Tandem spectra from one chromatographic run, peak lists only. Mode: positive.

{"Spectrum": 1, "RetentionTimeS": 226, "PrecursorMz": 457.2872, "mass": [59.062, 173.041, 285.148, 285.172, 289.098, 289.115, 303.231, 305.242, 323.226, 337.245, 345.166, 397.289, 401.226, 415.305, 416.270, 416.294, 422.352, 457.286], "ab": [5, 7, 3, 3, 7, 6, 5, 4, 46, 20, 13, 42, 67, 8, 5, 2, 2, 100]}

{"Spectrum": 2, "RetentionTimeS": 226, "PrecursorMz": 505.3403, "mass": [59.062, 71.089, 89.061, 119.084, 133.065, 149.019, 150.027, 337.214, 392.291, 447.369, 487.405, 488.293, 496.867, 496.882, 505.337], "ab": [10, 1, 2, 2, 4, 4, 5, 3, 7, 18, 5, 11, 2, 2, 100]}

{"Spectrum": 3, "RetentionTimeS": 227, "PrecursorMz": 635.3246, "mass": [59.061, 163.108, 215.139, 219.174, 223.049, 241.199, 271.197, 279.111, 297.135, 361.094, 411.101, 467.139, 523.200, 579.262, 599.412, 618.438, 633.322, 635.324], "ab": [1, 1, 1, 3, 1, 1, 1, 2, 1, 2, 1, 7, 10, 19, 1, 1, 2, 100]}

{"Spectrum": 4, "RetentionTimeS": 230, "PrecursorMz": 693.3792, "mass": [59.062, 301.140, 302.144, 303.145, 413.267, 414.270, 415.272, 633.178, 633.317, 633.435, 676.469], "ab": [5, 26, 29, 14, 54, 100, 85, 6, 4, 6, 3]}

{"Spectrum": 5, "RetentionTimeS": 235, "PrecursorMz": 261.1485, "mass": [54.988, 74.094, 98.975, 99.977, 139.999, 141.005, 158.995, 159.011, 159.031, 160.004, 160.038, 201.026, 201.055, 201.073, 243.120, 243.129], "ab": [6, 10, 100, 9, 26, 13, 14, 5, 67, 19, 33, 5, 24, 26, 35, 17]}

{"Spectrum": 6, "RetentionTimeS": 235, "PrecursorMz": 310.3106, "mass": [101.060, 149.020, 149.128, 187.146, 191.107, 205.092, 225.103, 237.108, 250.038, 250.173, 250.186, 265.182, 275.150, 279.161, 293.179, 293.201, 310.309], "ab": [3, 4, 1, 2, 1, 3, 1, 2, 1, 1, 1, 2, 1, 2, 20, 5, 100]}

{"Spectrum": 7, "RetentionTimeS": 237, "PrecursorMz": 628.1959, "mass": [207.032, 223.063, 241.074, 266.999, 281.050, 297.082, 341.017, 355.070, 371.101, 429.087, 445.119, 593.154, 611.169, 628.195], "ab": [5, 23, 4, 16, 18, 7, 16, 83, 100, 14, 30, 8, 7, 76]}

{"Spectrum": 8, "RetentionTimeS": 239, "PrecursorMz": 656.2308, "mass": [223.067, 266.173, 371.089, 371.112, 378.294, 463.922, 533.905, 593.892, 595.347, 596.403, 597.428, 598.401, 620.420, 638.442, 639.280, 639.313, 639.335, 656.225], "ab": [2, 9, 2, 2, 3, 2, 2, 2, 2, 15, 10, 2, 1, 3, 3, 20, 4, 100]}

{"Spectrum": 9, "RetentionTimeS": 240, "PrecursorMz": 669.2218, "mass": [59.062, 219.175, 279.094, 279.154, 301.136, 413.273, 528.805, 542.455, 565.284, 596.375, 616.192, 633.168, 667.095, 669.222], "ab": [14, 9, 4, 1, 1, 1, 1, 1, 1, 2, 1, 1, 4, 100]}

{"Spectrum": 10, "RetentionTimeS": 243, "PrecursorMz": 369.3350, "mass": [59.061, 85.066, 88.112, 88.123, 90.090, 164.953, 192.963, 243.213, 266.979, 267.276, 285.272, 301.127, 301.139, 301.153, 324.321, 324.342, 327.095, 369.332], "ab": [22, 16, 15, 4, 5, 26, 4, 7, 100, 9, 5, 5, 19, 5, 73, 12, 39, 86]}

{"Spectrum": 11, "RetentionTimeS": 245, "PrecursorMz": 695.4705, "mass": [219.174, 460.288, 579.533, 580.538, 678.430, 678.458], "ab": [36, 7, 4, 100, 7, 10]}

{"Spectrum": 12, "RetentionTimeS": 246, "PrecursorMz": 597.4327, "mass": [219.172, 281.245, 317.178, 319.193, 516.482, 526.473, 534.497, 544.480, 561.484, 562.491, 579.508, 580.501, 597.433], "ab": [1, 1, 4, 2, 3, 3, 2, 11, 1, 31, 1, 15, 100]}

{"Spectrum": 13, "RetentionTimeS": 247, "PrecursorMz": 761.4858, "mass": [179.106, 219.174, 688.397, 744.458, 761.485], "ab": [4, 71, 3, 10, 100]}

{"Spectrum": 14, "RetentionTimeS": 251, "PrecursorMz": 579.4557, "mass": [301.140, 543.483, 544.483, 561.484, 562.490, 579.457], "ab": [62, 4, 4, 7, 11, 100]}

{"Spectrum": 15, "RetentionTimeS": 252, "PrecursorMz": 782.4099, "mass": [184.073, 391.323, 392.305, 641.486, 700.401, 723.481, 723.515, 764.145, 764.520, 765.432, 782.411], "ab": [11, 1, 1, 1, 1, 1, 1, 1, 1, 1, 100]}

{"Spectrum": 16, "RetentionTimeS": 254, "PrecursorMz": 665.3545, "mass": [119.085, 133.065, 235.144, 235.158, 237.163, 279.123, 411.180, 429.193, 441.208, 531.275, 545.251, 545.264, 580.454, 603.445, 605.199, 605.400, 605.447, 665.349], "ab": [13, 8, 4, 4, 17, 7, 13, 9, 3, 7, 6, 2, 3, 2, 4, 4, 2, 100]}

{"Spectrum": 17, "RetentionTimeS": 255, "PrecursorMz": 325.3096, "mass": [69.071, 88.115, 149.021, 150.027, 159.119, 175.114, 182.114, 205.084, 206.088, 220.973, 257.252, 265.034, 265.248, 267.152, 280.165, 280.927, 284.164, 307.288], "ab": [52, 49, 65, 34, 9, 9, 12, 12, 40, 18, 11, 9, 9, 9, 100, 9, 15, 10]}

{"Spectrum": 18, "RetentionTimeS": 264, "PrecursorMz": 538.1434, "mass": [207.031, 223.063, 225.045, 281.051, 297.082, 299.064, 397.365, 503.107, 521.117, 538.143], "ab": [35, 100, 3, 71, 11, 16, 6, 8, 53, 47]}

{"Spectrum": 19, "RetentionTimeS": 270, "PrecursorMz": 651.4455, "mass": [130.023, 184.073, 185.076, 198.087, 219.173, 220.079, 261.108, 301.139, 373.336, 413.254, 416.251, 524.462, 542.460, 591.277, 591.415, 634.393, 634.439, 634.516], "ab": [7, 42, 17, 78, 58, 9, 49, 12, 8, 6, 100, 10, 14, 14, 12, 18, 23, 6]}

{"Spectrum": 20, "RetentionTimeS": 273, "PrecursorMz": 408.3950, "mass": [71.087, 113.132, 149.023, 167.033, 261.149, 279.159, 391.284, 408.393], "ab": [3, 3, 100, 16, 4, 11, 71, 3]}

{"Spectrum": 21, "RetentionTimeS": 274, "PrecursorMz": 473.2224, "mass": [147.019, 147.116, 165.030, 229.002, 305.034, 361.095, 417.158, 473.221], "ab": [10, 3, 4, 4, 4, 10, 100, 55]}

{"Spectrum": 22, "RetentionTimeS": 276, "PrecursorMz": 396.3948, "mass": [59.062, 379.347, 396.394], "ab": [100, 5, 79]}

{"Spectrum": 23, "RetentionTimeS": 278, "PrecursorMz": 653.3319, "mass": [184.080, 185.081, 219.170, 262.988, 353.191, 383.203, 413.270, 439.155, 447.166, 532.926, 597.146, 607.326, 608.317, 609.130, 612.453, 635.403, 636.392, 653.328], "ab": [3, 2, 6, 6, 4, 3, 3, 2, 11, 5, 9, 4, 9, 6, 21, 4, 4, 100]}

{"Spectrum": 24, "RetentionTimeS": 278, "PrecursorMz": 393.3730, "mass": [71.088, 72.089, 109.102, 114.133, 149.022, 150.026, 151.027, 167.033, 168.035, 169.037, 263.161, 280.165, 281.163, 393.370], "ab": [5, 4, 9, 3, 100, 92, 57, 15, 16, 12, 4, 7, 12, 25]}

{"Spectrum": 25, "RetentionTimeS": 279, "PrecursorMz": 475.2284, "mass": [147.020, 307.038, 361.094, 362.100, 363.101, 417.158, 418.160, 419.163, 475.225], "ab": [5, 3, 6, 5, 8, 8, 29, 100, 73]}

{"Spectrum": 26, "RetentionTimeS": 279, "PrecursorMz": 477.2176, "mass": [213.161, 215.140, 223.050, 243.175, 271.205, 279.113, 305.032, 335.177, 361.096, 417.159, 477.215], "ab": [3, 9, 12, 3, 15, 23, 13, 49, 36, 100, 8]}

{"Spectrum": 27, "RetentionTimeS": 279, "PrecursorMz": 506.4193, "mass": [88.112, 116.141, 147.019, 239.235, 321.030, 335.179, 377.089, 433.155, 471.206, 488.338, 489.214, 506.425], "ab": [63, 6, 3, 4, 17, 2, 53, 35, 3, 3, 52, 100]}

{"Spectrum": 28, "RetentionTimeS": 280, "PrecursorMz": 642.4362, "mass": [105.069, 119.085, 239.235, 385.296, 487.343, 505.348, 512.188, 569.258, 624.322, 625.322, 625.408, 642.434], "ab": [3, 17, 7, 23, 8, 33, 3, 3, 3, 22, 100, 73]}

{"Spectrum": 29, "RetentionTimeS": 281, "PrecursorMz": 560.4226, "mass": [88.112, 383.323, 524.445, 542.444, 560.425], "ab": [20, 4, 10, 6, 100]}

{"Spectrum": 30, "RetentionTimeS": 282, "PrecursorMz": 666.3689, "mass": [509.182, 565.245, 621.310, 666.369], "ab": [12, 8, 85, 100]}

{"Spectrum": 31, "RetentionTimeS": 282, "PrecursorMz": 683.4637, "mass": [510.187, 511.189, 566.252, 567.255, 621.311, 622.314, 623.318], "ab": [9, 14, 6, 14, 5, 20, 100]}

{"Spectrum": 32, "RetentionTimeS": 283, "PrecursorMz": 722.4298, "mass": [102.128, 509.185, 565.248, 621.312, 722.427], "ab": [32, 7, 7, 100, 100]}

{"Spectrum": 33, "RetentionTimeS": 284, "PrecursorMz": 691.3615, "mass": [69.046, 71.062, 184.074, 301.136, 301.155, 413.269, 623.319, 628.444, 631.317, 640.777, 691.361], "ab": [1, 16, 2, 2, 1, 12, 1, 1, 2, 3, 100]}

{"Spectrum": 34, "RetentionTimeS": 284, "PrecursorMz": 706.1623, "mass": [283.049, 343.012, 355.073, 356.069, 357.071, 358.067, 359.062, 371.101, 373.097, 374.094, 375.095, 431.081, 432.098, 447.131, 449.107, 449.130, 621.314, 671.178], "ab": [29, 27, 25, 27, 62, 40, 42, 22, 100, 23, 33, 38, 24, 28, 21, 21, 24, 44]}

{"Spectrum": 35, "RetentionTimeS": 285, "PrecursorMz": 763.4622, "mass": [143.117, 143.153, 621.322, 643.285, 643.323, 703.303, 721.308, 722.243], "ab": [18, 100, 5, 11, 3, 39, 6, 3]}

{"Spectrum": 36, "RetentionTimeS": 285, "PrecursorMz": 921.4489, "mass": [301.141, 643.291, 921.442], "ab": [17, 100, 72]}

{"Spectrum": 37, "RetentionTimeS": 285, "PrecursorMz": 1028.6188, "mass": [565.247, 621.309, 638.336, 1028.607], "ab": [7, 100, 49, 24]}

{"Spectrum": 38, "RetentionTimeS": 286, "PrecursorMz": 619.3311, "mass": [601.426, 619.329], "ab": [100, 25]}

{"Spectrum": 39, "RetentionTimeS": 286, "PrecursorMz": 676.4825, "mass": [184.073, 616.184, 659.295, 659.343, 659.436, 676.492], "ab": [25, 24, 1, 1, 2, 100]}

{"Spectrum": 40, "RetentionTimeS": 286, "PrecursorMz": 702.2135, "mass": [207.033, 223.063, 266.999, 281.052, 297.082, 315.094, 341.019, 355.071, 371.102, 429.089, 445.121, 503.103, 519.142, 643.298, 644.297, 667.179, 685.192, 702.217], "ab": [3, 13, 9, 15, 8, 3, 24, 54, 57, 40, 41, 2, 4, 5, 10, 14, 2, 100]}

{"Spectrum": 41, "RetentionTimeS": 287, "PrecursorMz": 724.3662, "mass": [102.128, 103.086, 103.131, 104.070, 184.074, 509.190, 510.188, 511.191, 566.256, 567.255, 621.308, 622.313, 623.317, 683.228, 724.362], "ab": [27, 3, 8, 4, 5, 3, 4, 4, 4, 5, 13, 39, 100, 76, 29]}

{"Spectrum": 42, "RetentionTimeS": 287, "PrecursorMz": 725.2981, "mass": [623.318, 624.322, 643.292, 684.237, 725.291], "ab": [3, 6, 100, 12, 59]}

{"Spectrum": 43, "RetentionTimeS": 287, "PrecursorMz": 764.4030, "mass": [143.117, 143.154, 144.113, 144.156, 282.279, 509.185, 565.254, 579.539, 621.311, 663.326, 704.307], "ab": [4, 21, 7, 7, 11, 10, 9, 15, 100, 12, 12]}

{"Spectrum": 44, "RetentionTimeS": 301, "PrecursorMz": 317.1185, "mass": [88.117, 98.980, 128.953, 238.872, 256.968, 300.263, 317.115], "ab": [2, 4, 8, 2, 14, 2, 100]}

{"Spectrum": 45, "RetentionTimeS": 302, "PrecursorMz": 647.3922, "mass": [184.070, 647.392], "ab": [1, 100]}

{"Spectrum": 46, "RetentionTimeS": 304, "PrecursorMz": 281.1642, "mass": [121.030, 149.022, 150.026, 151.028, 205.083, 206.088, 207.093, 281.166], "ab": [4, 64, 86, 100, 5, 8, 19, 26]}

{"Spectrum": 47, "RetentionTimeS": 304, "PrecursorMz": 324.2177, "mass": [86.097, 88.114, 149.022, 205.087, 279.157, 289.146, 289.201, 307.215, 307.254, 324.214], "ab": [3, 2, 58, 19, 49, 2, 2, 2, 3, 100]}

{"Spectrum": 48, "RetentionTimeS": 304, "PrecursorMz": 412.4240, "mass": [59.063, 88.117, 132.138, 363.323, 377.325, 377.380, 394.407, 395.124, 395.278, 395.299, 395.356, 395.393, 395.414, 412.428], "ab": [99, 11, 5, 4, 16, 30, 4, 20, 28, 16, 8, 95, 12, 100]}

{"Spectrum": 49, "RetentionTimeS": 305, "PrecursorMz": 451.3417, "mass": [59.063, 60.065, 60.081, 71.095, 83.087, 85.099, 102.129, 149.022, 173.076, 350.345, 410.364, 416.369, 419.391, 433.405, 433.431, 434.313, 434.334, 434.351], "ab": [100, 26, 8, 7, 7, 14, 15, 17, 11, 11, 28, 12, 8, 48, 13, 8, 25, 13]}

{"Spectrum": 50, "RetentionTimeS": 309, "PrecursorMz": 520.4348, "mass": [88.113, 102.130, 104.106, 129.100, 177.105, 184.072, 386.290, 386.305, 391.195, 443.251, 479.071, 502.340, 503.321, 503.350, 503.383, 520.437], "ab": [66, 4, 3, 3, 5, 16, 3, 3, 3, 5, 4, 19, 35, 6, 6, 100]}

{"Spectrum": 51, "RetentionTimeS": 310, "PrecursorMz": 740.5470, "mass": [88.114, 184.071, 350.343, 556.451, 616.407, 618.407, 638.460, 639.430, 639.455, 680.555, 681.472, 682.558, 697.520, 698.524, 698.556, 709.519, 722.572, 740.538], "ab": [3, 3, 7, 2, 4, 2, 4, 3, 3, 3, 7, 3, 16, 17, 4, 4, 4, 100]}

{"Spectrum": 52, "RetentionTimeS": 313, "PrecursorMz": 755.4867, "mass": [184.073, 514.457, 638.452, 697.524, 755.481], "ab": [1, 6, 15, 42, 100]}

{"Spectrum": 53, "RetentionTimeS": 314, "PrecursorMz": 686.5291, "mass": [149.023, 167.034, 184.074, 205.084, 261.148, 279.160, 391.283, 408.311, 514.459, 638.451, 675.539, 686.528], "ab": [23, 8, 18, 6, 3, 30, 100, 3, 9, 18, 56, 26]}

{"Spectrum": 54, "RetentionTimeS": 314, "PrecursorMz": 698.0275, "mass": [514.460, 515.459, 638.454, 639.456, 698.026], "ab": [76, 24, 100, 46, 10]}

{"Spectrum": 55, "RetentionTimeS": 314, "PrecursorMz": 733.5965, "mass": [184.073, 675.544, 733.591], "ab": [24, 100, 34]}

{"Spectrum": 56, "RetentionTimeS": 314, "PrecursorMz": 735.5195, "mass": [184.073, 185.083, 552.476, 617.183, 638.455, 659.529, 675.241, 675.955, 676.471, 676.505, 676.554, 677.550, 697.527, 705.516], "ab": [25, 4, 8, 30, 8, 4, 4, 4, 3, 4, 19, 100, 20, 9]}

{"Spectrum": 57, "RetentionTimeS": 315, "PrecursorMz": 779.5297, "mass": [184.074, 514.463, 638.453, 697.527, 779.534], "ab": [5, 6, 14, 58, 100]}

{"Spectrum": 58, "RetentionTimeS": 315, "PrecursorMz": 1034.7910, "mass": [413.269, 414.279, 514.461, 638.445, 643.277, 643.305, 644.298, 697.526, 698.537, 1034.790], "ab": [12, 8, 5, 21, 3, 12, 22, 100, 7, 94]}

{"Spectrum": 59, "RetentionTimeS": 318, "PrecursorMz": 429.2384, "mass": [59.063, 165.091, 191.106, 295.202, 320.195, 370.251, 399.252, 412.383, 429.241], "ab": [4, 13, 1, 2, 3, 1, 3, 2, 100]}

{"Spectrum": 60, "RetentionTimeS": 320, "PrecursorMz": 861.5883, "mass": [262.251, 263.257, 501.490, 518.493, 519.493, 536.503, 537.505, 601.520, 681.549, 843.600], "ab": [13, 10, 10, 27, 64, 6, 11, 22, 4, 100]}

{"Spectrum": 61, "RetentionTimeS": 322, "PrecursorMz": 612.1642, "mass": [207.031, 223.062, 266.996, 281.051, 297.085, 299.064, 355.068, 371.104, 373.084, 415.041, 487.066, 505.075, 595.127, 595.149, 595.323, 595.344, 612.165], "ab": [10, 22, 4, 78, 37, 8, 70, 9, 7, 2, 3, 3, 13, 4, 6, 4, 100]}

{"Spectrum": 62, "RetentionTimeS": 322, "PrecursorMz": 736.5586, "mass": [184.073, 678.505], "ab": [14, 100]}

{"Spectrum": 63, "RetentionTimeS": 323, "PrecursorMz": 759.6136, "mass": [184.073, 701.559, 759.604], "ab": [22, 100, 31]}

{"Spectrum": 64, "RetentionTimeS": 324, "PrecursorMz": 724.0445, "mass": [540.475, 541.475, 664.466, 665.466, 724.040], "ab": [84, 24, 100, 48, 10]}

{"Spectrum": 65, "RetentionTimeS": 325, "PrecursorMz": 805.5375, "mass": [413.264, 414.263, 414.282, 415.274, 540.476, 664.467, 723.542, 805.544], "ab": [4, 3, 3, 3, 6, 18, 90, 100]}

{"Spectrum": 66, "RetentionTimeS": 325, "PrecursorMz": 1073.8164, "mass": [664.468, 723.541, 1073.813], "ab": [12, 100, 75]}

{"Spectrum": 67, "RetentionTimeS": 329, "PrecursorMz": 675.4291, "mass": [184.072, 657.528, 675.422], "ab": [74, 2, 100]}

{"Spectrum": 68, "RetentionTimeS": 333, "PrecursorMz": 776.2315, "mass": [184.073, 207.032, 223.064, 266.999, 281.051, 297.082, 341.020, 355.071, 371.102, 389.114, 415.038, 429.090, 445.120, 503.107, 519.136, 725.166, 741.194, 776.235], "ab": [2, 1, 5, 4, 13, 5, 11, 29, 35, 3, 2, 17, 21, 13, 5, 1, 16, 100]}

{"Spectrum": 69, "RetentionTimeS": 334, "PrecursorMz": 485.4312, "mass": [59.063, 256.261, 468.422, 485.426], "ab": [29, 4, 3, 100]}

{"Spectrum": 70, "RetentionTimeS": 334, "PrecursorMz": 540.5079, "mass": [59.063, 85.049, 88.113, 262.107, 505.495, 523.298, 523.398, 523.497], "ab": [100, 16, 8, 43, 59, 20, 20, 81]}

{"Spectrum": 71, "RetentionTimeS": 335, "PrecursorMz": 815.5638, "mass": [184.074, 219.171, 233.181, 233.193, 599.491, 711.529, 712.436, 728.547, 728.600, 757.524, 757.551, 757.562, 785.501, 798.513, 798.541, 803.499, 812.902, 815.557], "ab": [13, 18, 1, 5, 2, 9, 4, 1, 6, 8, 1, 5, 1, 1, 7, 1, 2, 100]}

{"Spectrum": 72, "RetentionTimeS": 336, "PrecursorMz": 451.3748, "mass": [59.062, 60.062, 151.077, 165.089, 165.107, 173.077, 173.095, 177.085, 195.132, 251.160, 265.177, 307.224, 335.255, 373.318, 391.337, 409.326, 419.399, 451.369], "ab": [25, 5, 8, 7, 6, 8, 5, 5, 4, 6, 4, 6, 7, 6, 12, 11, 5, 100]}

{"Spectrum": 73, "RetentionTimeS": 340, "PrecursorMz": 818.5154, "mass": [184.073, 730.539, 731.537, 759.442, 760.584, 818.523], "ab": [11, 13, 100, 7, 7, 78]}

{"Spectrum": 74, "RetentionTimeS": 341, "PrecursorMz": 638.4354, "mass": [88.112, 335.182, 453.123, 509.186, 565.253, 621.310, 638.435], "ab": [9, 4, 6, 22, 13, 100, 47]}

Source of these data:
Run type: pooled QC
Method: positive mode QTOF
Project: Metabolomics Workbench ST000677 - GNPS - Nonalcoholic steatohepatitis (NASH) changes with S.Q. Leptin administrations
